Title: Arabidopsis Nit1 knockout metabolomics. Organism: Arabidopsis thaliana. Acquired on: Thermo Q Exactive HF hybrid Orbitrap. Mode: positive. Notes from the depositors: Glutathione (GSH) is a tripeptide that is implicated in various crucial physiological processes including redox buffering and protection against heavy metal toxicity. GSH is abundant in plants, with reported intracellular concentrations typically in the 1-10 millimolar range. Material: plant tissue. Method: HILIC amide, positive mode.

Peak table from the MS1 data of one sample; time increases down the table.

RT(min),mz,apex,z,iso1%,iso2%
9.97,428.037,2.8e6,1,12,-
9.97,536.183,1.3e6,1,25,-
9.99,375.080,2.6e6,1,13,-
9.99,205.082,2.3e6,1,7,-
9.99,302.088,1.0e6,-,-,-
9.99,76.036,1.0e6,-,-,-
10.00,471.146,6.3e6,1,19,-
10.00,261.037,3.3e6,1,7,-
10.00,148.060,1.6e6,1,5,-
10.00,177.087,1.3e6,-,-,-
10.00,106.050,1.2e6,-,-,-
10.00,196.064,1.1e6,-,-,-
10.00,286.140,8.6e6,1,13,-
10.00,76.036,6.0e6,1,9,-
10.00,76.037,3.6e6,-,-,-
10.00,268.611,3.0e6,2,25,-
10.00,185.092,1.8e6,-,-,-
10.00,326.127,1.5e6,-,-,-
10.00,318.130,1.3e6,-,-,-
10.01,370.702,5.5e6,2,33,-
10.01,246.616,4.6e6,2,20,-
10.01,720.845,1.4e6,2,77,-
10.01,216.645,1.3e6,-,-,-
10.02,480.899,3.8e6,3,70,-
10.02,455.235,2.0e6,1,17,-
10.02,492.224,1.7e6,1,14,-
10.02,424.087,1.2e6,-,-,-
10.02,326.120,6.4e6,1,24,10
10.02,192.062,5.4e6,-,-,-
10.02,202.192,1.0e6,-,-,-
10.03,155.030,1.3e6,-,-,-
10.04,129.020,8.9e6,1,8,3
10.04,112.112,5.8e6,-,-,-
10.04,355.980,3.4e6,-,-,-
10.04,91.542,3.1e6,-,-,-
10.04,337.970,2.6e6,1,37,37
10.04,83.536,2.5e6,-,-,-
10.04,82.014,2.4e6,-,-,-
10.04,83.038,2.0e6,-,-,-
10.04,200.973,1.9e6,-,-,-
10.04,356.982,1.6e6,-,-,-
10.04,357.978,1.5e6,1,29,-
10.04,83.039,1.4e6,-,-,-
10.04,423.955,1.4e6,-,-,-
10.04,179.981,1.3e6,-,-,-
10.04,182.963,1.2e6,-,-,-
10.04,68.982,1.2e6,1,10,-
10.04,94.545,1.2e6,-,-,-
10.04,218.984,1.1e6,-,-,-
10.04,309.975,1.0e6,-,-,-
10.04,86.993,1.0e6,-,-,-
10.04,114.004,9.9e5,-,-,-
10.04,589.032,7.1e6,1,27,19
10.04,316.978,4.3e6,1,31,28
10.04,72.081,3.9e6,-,-,-
10.04,171.044,1.9e6,-,-,-
10.04,94.546,1.6e6,-,-,-
10.04,95.044,1.5e6,-,-,-
10.04,84.081,1.4e6,-,-,-
10.04,378.996,1.3e6,1,40,42
10.04,170.046,1.2e6,-,-,-
10.04,73.532,1.2e6,-,-,-
10.05,584.090,5.3e6,1,18,-
10.05,123.040,4.5e6,1,6,17
10.05,422.037,4.1e6,1,12,-
10.05,221.008,3.7e6,1,14,17
10.05,244.024,2.2e6,1,6,18
10.05,427.096,1.4e6,-,-,-
10.07,100.076,7.6e6,-,-,-
10.07,82.537,5.4e6,-,-,-
10.07,102.055,2.6e6,-,-,-
10.09,310.993,1.5e6,-,-,-
10.09,329.053,1.3e6,2,50,-
10.10,112.112,7.4e6,-,-,-
10.10,318.068,6.4e6,2,38,-
10.10,337.172,1.6e6,1,7,-
10.10,261.193,1.4e6,-,-,-
10.10,319.067,1.4e6,2,43,-
10.11,156.077,4.3e6,1,6,-
10.11,72.081,3.9e6,-,-,-
10.11,308.082,3.8e6,2,30,-
10.11,635.129,3.6e6,1,38,26
10.11,147.076,2.6e6,-,-,-
10.11,275.208,2.5e6,1,14,-
10.11,218.187,1.9e6,-,-,-
10.11,164.074,1.8e6,-,-,-
10.11,263.088,1.6e6,-,-,-
10.11,466.204,1.2e6,-,-,-
10.11,68.127,1.2e6,-,-,-
10.12,278.573,1.3e6,-,-,-
10.12,291.076,1.0e6,-,-,-
10.14,718.820,1.4e6,-,-,-
10.14,123.055,2.5e6,1,9,-
10.14,744.084,1.5e6,1,33,5
10.14,808.672,1.3e6,-,-,-
10.17,234.182,4.4e6,1,11,-
10.17,102.055,2.8e6,1,8,-
10.18,100.076,7.2e6,-,-,-
10.19,128.019,5.4e6,-,-,-
10.19,322.993,1.2e6,-,-,-
10.19,341.004,1.0e6,-,-,-
10.20,278.208,1.3e6,1,15,-
10.21,118.086,2.6e6,-,-,-
10.22,146.158,2.3e6,-,-,-
10.22,536.183,2.0e6,1,20,-
10.25,84.045,2.3e6,-,-,-
10.25,106.050,1.2e6,-,-,-
10.26,118.086,2.7e6,-,-,-
10.26,130.050,3.7e6,-,-,-
10.29,125.986,3.3e6,-,-,-
10.29,84.960,1.6e6,-,-,-
10.29,110.009,3.7e6,-,-,-
10.29,84.045,2.2e6,-,-,-
10.30,102.055,2.4e6,-,-,-
10.30,131.129,1.6e6,-,-,-
10.31,112.112,8.7e6,1,8,-
10.31,72.081,4.1e6,-,-,-
10.31,147.163,4.1e6,1,9,-
10.31,296.971,9.9e5,-,-,-
10.32,143.997,7.6e6,1,3,-
10.32,255.944,3.8e6,1,6,-
10.32,185.024,1.9e6,-,-,-
10.32,232.928,1.7e6,-,-,-
10.32,273.955,1.7e6,-,-,-
10.32,99.531,1.4e6,-,-,-
10.32,214.918,3.4e6,-,-,-
10.32,74.097,1.8e6,-,-,-
10.32,90.526,1.8e6,-,-,-
10.34,100.076,7.2e6,-,-,-
10.34,112.112,7.0e6,-,-,-
10.36,88.076,5.5e6,-,-,-
10.37,147.163,3.5e6,-,-,-
10.38,110.009,2.1e6,-,-,-
10.42,88.076,5.4e6,-,-,-
10.43,84.045,2.2e6,-,-,-
10.43,203.223,3.9e6,1,13,-
10.43,146.160,1.9e6,-,-,-
10.46,102.055,2.0e6,-,-,-
10.47,118.086,2.7e6,-,-,-
10.47,123.055,2.1e6,-,-,-
10.48,88.076,5.8e6,-,-,-
10.49,112.112,6.1e6,-,-,-
10.49,84.045,2.1e6,-,-,-
10.49,74.060,1.4e6,-,-,-
10.53,72.081,3.0e6,-,-,-
10.53,437.070,1.4e6,1,12,-
10.53,84.045,2.1e6,-,-,-
10.56,84.045,2.3e6,-,-,-
10.56,102.055,2.3e6,-,-,-
10.56,123.055,1.9e6,-,-,-
10.59,130.050,3.5e6,-,-,-
10.61,125.986,8.6e6,-,-,-
10.61,88.076,6.0e6,-,-,-
10.61,112.112,5.5e6,-,-,-
10.61,102.055,2.6e6,-,-,-
10.61,74.097,1.8e6,-,-,-
10.63,84.960,3.5e6,-,-,-
10.65,125.986,7.0e6,-,-,-
10.65,61.040,1.9e6,-,-,-
10.65,118.065,1.8e6,-,-,-
10.67,112.112,4.0e6,-,-,-
10.68,72.081,2.4e6,-,-,-
10.68,146.159,1.3e6,-,-,-
10.68,106.050,1.1e6,-,-,-
10.69,88.076,5.8e6,-,-,-
10.70,130.050,3.6e6,-,-,-
10.71,84.960,2.6e6,-,-,-
10.74,88.076,6.0e6,-,-,-
10.76,74.097,1.8e6,-,-,-
10.77,118.065,1.6e6,-,-,-
10.80,88.076,6.3e6,-,-,-
10.80,74.097,1.9e6,1,7,-
10.80,175.119,4.6e6,1,6,-
10.80,130.050,4.0e6,-,-,-
10.80,112.112,3.9e6,-,-,-
10.80,167.013,3.1e6,-,-,-
10.80,160.079,1.5e6,-,-,-
10.81,102.055,2.6e6,1,6,-
10.81,84.045,2.4e6,-,-,-
10.81,72.081,2.3e6,-,-,-
10.81,118.065,1.8e6,-,-,-
10.81,116.071,1.4e6,-,-,-
10.81,74.060,1.3e6,-,-,-
10.81,156.077,1.1e6,-,-,-
10.82,118.086,3.3e6,-,-,-
10.85,84.960,1.8e6,-,-,-
10.88,88.076,6.6e6,-,-,-
10.88,118.086,3.5e6,-,-,-
10.88,102.055,2.5e6,-,-,-
10.88,74.097,2.1e6,-,-,-
10.88,123.055,1.8e6,-,-,-
10.89,72.081,2.3e6,-,-,-
10.89,147.163,1.7e6,-,-,-
10.92,118.065,1.7e6,-,-,-
10.94,130.050,3.9e6,-,-,-
10.95,74.097,1.8e6,-,-,-
10.96,84.960,1.7e6,-,-,-
10.99,88.076,6.2e6,-,-,-
10.99,118.086,3.5e6,-,-,-
10.99,102.055,2.5e6,-,-,-
10.99,74.097,1.9e6,-,-,-
10.99,74.060,1.4e6,-,-,-
10.99,146.159,1.0e6,-,-,-
11.00,118.065,1.7e6,-,-,-
11.05,88.076,6.4e6,-,-,-
11.05,118.086,3.3e6,1,7,-
11.05,123.055,1.7e6,-,-,-
11.05,74.097,1.8e6,-,-,-
11.06,61.040,1.9e6,-,-,-
11.09,118.086,3.5e6,-,-,-
11.09,102.055,2.2e6,-,-,-
11.12,74.097,1.6e6,-,-,-
11.15,112.112,1.9e6,-,-,-
11.15,123.055,1.5e6,-,-,-
11.16,177.087,2.5e6,1,7,-
11.17,130.050,4.3e6,-,-,-
11.17,61.040,2.1e6,-,-,-
11.17,147.076,1.8e6,-,-,-
11.17,263.088,1.3e6,1,13,-
11.21,88.076,6.8e6,-,-,-
11.22,118.086,3.5e6,-,-,-
11.22,84.045,2.4e6,-,-,-
11.22,102.055,2.4e6,1,5,-
11.22,74.097,1.8e6,-,-,-
11.22,128.071,1.0e6,-,-,-
11.25,84.045,2.4e6,-,-,-
11.27,61.040,2.2e6,-,-,-
11.34,163.133,2.5e6,-,-,-
11.34,74.097,1.9e6,-,-,-
11.34,116.071,1.2e6,-,-,-
11.36,61.040,2.2e6,-,-,-
11.39,118.086,3.4e6,-,-,-
11.39,74.097,1.8e6,-,-,-
11.39,116.071,1.0e6,-,-,-
11.40,88.076,7.1e6,-,-,-
11.42,118.086,3.8e6,-,-,-
11.42,74.097,2.0e6,-,-,-
11.42,123.055,1.5e6,-,-,-
11.43,61.040,2.1e6,-,-,-
11.43,125.986,1.4e6,-,-,-
11.43,74.060,1.3e6,-,-,-
11.44,88.076,6.5e6,-,-,-
11.46,84.045,2.4e6,-,-,-
11.46,118.065,1.5e6,-,-,-
11.49,61.040,2.2e6,-,-,-
11.49,146.081,1.1e6,-,-,-
11.52,130.050,3.8e6,-,-,-
11.52,129.139,2.2e6,-,-,-
11.53,88.076,7.1e6,1,6,-
11.53,118.086,3.8e6,-,-,-
11.53,102.055,2.2e6,-,-,-
11.53,118.065,1.7e6,-,-,-
11.53,123.055,1.4e6,1,9,-
11.55,118.086,3.7e6,-,-,-
11.55,84.045,2.5e6,-,-,-
11.60,259.148,1.2e6,-,-,-
11.61,129.139,1.4e6,-,-,-
11.62,146.081,1.1e6,-,-,-
11.63,130.050,3.7e6,-,-,-
11.64,74.097,1.8e6,-,-,-
11.67,88.076,7.7e6,-,-,-
11.67,118.086,3.8e6,-,-,-
11.67,84.045,2.5e6,-,-,-
11.67,61.040,2.5e6,-,-,-
11.67,102.055,2.4e6,1,5,-
11.67,74.097,1.8e6,1,6,-
11.67,123.055,1.4e6,-,-,-
11.67,74.060,1.4e6,-,-,-
11.67,132.048,1.0e6,-,-,-
11.72,88.076,7.0e6,-,-,-
11.72,74.097,1.7e6,-,-,-
11.72,202.126,1.7e6,-,-,-
11.73,88.076,6.7e6,-,-,-
11.74,118.086,3.5e6,-,-,-
11.74,84.045,2.1e6,-,-,-
11.74,102.055,1.9e6,-,-,-
11.75,130.050,2.7e6,-,-,-
11.80,123.055,1.1e6,-,-,-
11.86,118.086,3.3e6,-,-,-
11.86,118.065,1.8e6,-,-,-
11.86,102.055,1.7e6,-,-,-
11.92,123.055,1.2e6,-,-,-
11.92,74.060,1.0e6,-,-,-
11.94,102.055,1.7e6,-,-,-
11.96,88.076,6.7e6,-,-,-
11.96,74.097,1.9e6,-,-,-
11.97,118.065,1.6e6,-,-,-
12.00,158.027,6.3e6,-,-,-
12.00,141.001,2.3e6,-,-,-
12.04,203.223,2.2e6,-,-,-
12.04,84.045,2.0e6,-,-,-
12.04,74.097,1.8e6,-,-,-
12.07,118.065,1.7e6,-,-,-
12.07,146.081,1.2e6,-,-,-
12.07,74.060,1.0e6,-,-,-
12.16,61.040,2.2e6,-,-,-
12.16,84.045,1.9e6,1,7,-
12.16,118.065,1.8e6,-,-,-
12.17,147.077,1.2e6,-,-,-
12.19,116.071,1.1e6,-,-,-
12.20,74.097,1.8e6,-,-,-
12.21,84.045,1.7e6,-,-,-
12.21,102.055,1.4e6,1,6,-
12.21,123.055,1.0e6,-,-,-
12.25,88.076,6.4e6,-,-,-
12.25,84.045,1.7e6,-,-,-
12.30,74.097,1.6e6,-,-,-
12.30,118.086,2.8e6,-,-,-
12.35,118.086,3.0e6,-,-,-
12.36,118.065,1.7e6,-,-,-
12.36,84.045,1.7e6,-,-,-
12.39,61.040,2.0e6,-,-,-
12.39,102.055,1.3e6,-,-,-
12.41,88.076,6.1e6,-,-,-
12.44,118.065,1.9e6,-,-,-
12.45,74.097,1.3e6,-,-,-
12.46,163.133,2.5e6,-,-,-
12.47,118.086,3.0e6,-,-,-
12.47,74.097,1.7e6,-,-,-
12.47,102.055,1.3e6,-,-,-
12.48,118.065,1.8e6,-,-,-
12.51,84.045,1.6e6,-,-,-
12.54,84.045,1.7e6,-,-,-
12.54,102.055,1.2e6,-,-,-
12.55,118.065,1.9e6,-,-,-
12.58,84.045,1.6e6,-,-,-
12.59,102.055,1.2e6,-,-,-
12.60,74.097,1.5e6,-,-,-
12.61,118.086,2.5e6,-,-,-
12.63,118.065,1.9e6,-,-,-
12.63,146.081,1.2e6,-,-,-
12.64,88.076,5.8e6,-,-,-
12.64,147.077,2.0e6,-,-,-
12.64,61.040,1.9e6,-,-,-
12.66,118.086,2.6e6,-,-,-
12.69,118.065,1.3e6,-,-,-
12.72,88.076,5.8e6,-,-,-
12.72,84.045,1.6e6,-,-,-
12.72,74.097,1.6e6,-,-,-
12.72,102.055,1.2e6,-,-,-
12.72,116.071,1.0e6,-,-,-
12.75,61.040,1.9e6,-,-,-
12.85,102.055,1.0e6,-,-,-
12.87,130.050,3.8e6,-,-,-
12.87,147.077,2.6e6,-,-,-
12.89,74.097,1.5e6,-,-,-
12.89,116.071,1.1e6,-,-,-
12.90,118.065,1.9e6,-,-,-
12.90,61.040,1.8e6,-,-,-
12.90,84.045,1.6e6,-,-,-
12.90,146.081,1.3e6,1,8,-
12.91,116.071,1.1e6,-,-,-
12.92,74.097,1.5e6,-,-,-
12.94,84.045,1.3e6,-,-,-
12.94,61.040,1.9e6,-,-,-
12.96,146.165,3.4e6,-,-,-
12.96,130.050,3.1e6,-,-,-
12.98,116.071,9.9e5,-,-,-
12.98,102.055,1.1e6,-,-,-
12.99,118.086,2.3e6,-,-,-
12.99,61.040,1.9e6,-,-,-
13.01,118.086,2.3e6,-,-,-
13.05,163.133,2.5e6,-,-,-
13.05,147.077,2.0e6,1,7,-
13.08,116.071,1.3e6,-,-,-
13.08,88.076,5.1e6,-,-,-
13.08,84.045,1.7e6,-,-,-
13.08,102.055,1.1e6,-,-,-
13.09,146.165,2.9e6,-,-,-
13.09,118.086,2.1e6,-,-,-
13.13,61.040,1.8e6,-,-,-
13.13,74.097,1.4e6,-,-,-
13.17,84.045,1.5e6,-,-,-
13.18,146.165,2.0e6,-,-,-
13.19,118.086,1.8e6,-,-,-
13.20,74.097,1.4e6,-,-,-
13.22,147.077,1.8e6,-,-,-
13.22,74.097,1.1e6,-,-,-
13.23,118.065,2.1e6,-,-,-
13.23,146.165,1.9e6,-,-,-
13.23,146.081,1.1e6,-,-,-
13.24,61.040,1.7e6,-,-,-
13.27,84.045,1.5e6,-,-,-
13.31,146.081,1.2e6,-,-,-
13.34,118.086,1.8e6,-,-,-
13.42,61.040,1.8e6,-,-,-
13.42,74.097,1.3e6,-,-,-
13.43,170.118,1.2e6,-,-,-
13.45,118.065,1.7e6,-,-,-
13.45,74.097,1.2e6,-,-,-
13.46,61.040,1.9e6,-,-,-
13.46,84.045,1.7e6,-,-,-
13.46,118.086,1.6e6,-,-,-
13.46,147.077,1.3e6,-,-,-
13.51,74.097,1.1e6,-,-,-
13.53,118.086,1.5e6,-,-,-
13.56,61.040,1.8e6,-,-,-
13.56,84.045,1.3e6,-,-,-
13.57,88.076,4.4e6,-,-,-
13.57,146.081,1.2e6,-,-,-
